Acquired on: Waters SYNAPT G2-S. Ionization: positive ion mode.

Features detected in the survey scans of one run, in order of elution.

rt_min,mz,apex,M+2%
17.82,169.133,3.4e2,-
17.82,242.279,2.0e2,-
17.84,726.226,2.5e2,-
17.84,802.256,2.1e2,-
17.84,530.518,2.0e2,-
17.84,400.983,2.0e2,-
17.84,326.960,1.6e2,-
17.84,343.013,1.6e2,-
17.85,207.031,3.4e2,-
17.85,281.087,1.7e2,-
17.85,149.023,1.6e2,-
17.87,423.196,2.7e2,-
17.87,489.318,2.3e2,-
17.87,291.992,2.0e2,-
17.89,217.104,2.7e2,-
17.89,429.090,2.7e2,-
17.89,571.597,2.3e2,-
17.89,523.598,2.2e2,-
17.90,803.239,3.8e2,-
17.90,326.965,3.1e2,-
17.90,348.323,2.2e2,-
17.90,280.096,2.1e2,-
17.90,192.138,1.7e2,-
17.92,182.189,4.2e2,-
17.92,474.465,3.0e2,-
17.92,709.118,2.8e2,-
17.92,357.011,2.3e2,-
17.92,783.154,1.7e2,-
17.92,411.139,1.6e2,-
17.92,148.086,1.6e2,-
17.92,332.939,1.5e2,-
17.92,557.086,1.5e2,-
17.92,209.200,1.5e2,-
17.96,375.212,2.6e2,-
17.97,614.168,2.7e2,-
17.97,267.000,2.5e2,-
17.99,689.193,3.4e2,-
17.99,403.409,2.4e2,-
17.99,637.302,2.2e2,-
17.99,804.240,1.7e2,-
18.01,531.526,1.5e2,-
18.04,170.128,3.5e2,-
18.04,502.495,3.0e2,-
18.04,332.306,2.7e2,-
18.04,209.172,2.3e2,-
18.04,453.206,1.5e2,-
18.05,258.275,2.8e2,-
18.05,529.510,2.4e2,-
18.05,283.047,2.0e2,-
18.07,503.104,4.0e2,-
18.07,366.407,3.8e2,-
18.07,312.361,3.1e2,-
18.07,614.186,2.7e2,-
18.09,409.180,2.3e2,-
18.09,310.198,1.6e2,-
18.10,418.241,3.3e2,-
18.10,488.506,3.2e2,-
18.10,725.224,2.7e2,-
18.10,306.307,2.1e2,-
18.10,187.126,1.8e2,-
18.10,126.021,1.6e2,-
18.10,129.102,1.5e2,-
18.12,401.215,4.0e2,-
18.12,416.036,2.8e2,-
18.12,423.473,2.6e2,-
18.14,281.087,2.8e2,-
18.14,422.466,2.7e2,-
18.14,230.139,2.5e2,-
18.14,268.976,1.7e2,-
18.14,165.112,1.5e2,-
18.16,363.371,3.3e2,-
18.16,472.448,3.0e2,-
18.16,146.165,2.1e2,-
18.17,783.154,3.0e2,-
18.17,542.558,2.5e2,-
18.17,635.411,2.1e2,-
18.17,591.384,1.6e2,-
18.19,788.887,2.5e2,-
18.19,181.171,1.8e2,-
18.19,195.184,1.6e2,-
18.21,403.109,1.8e2,-
18.21,233.077,1.6e2,-
18.21,618.346,1.5e2,-
18.22,530.526,4.3e2,-
18.22,488.509,3.5e2,-
18.22,247.029,1.7e2,-
18.22,161.981,1.6e2,-
18.24,277.103,3.5e2,-
18.24,803.245,2.8e2,-
18.24,835.215,2.6e2,-
18.24,252.918,1.9e2,-
18.24,283.050,1.8e2,-
18.26,787.227,2.3e2,-
18.26,237.233,1.9e2,-
18.28,376.355,3.6e2,-
18.28,374.376,2.3e2,-
18.28,429.239,1.9e2,-
18.30,408.361,3.0e2,-
18.30,266.996,2.4e2,-
18.30,531.531,1.5e2,-
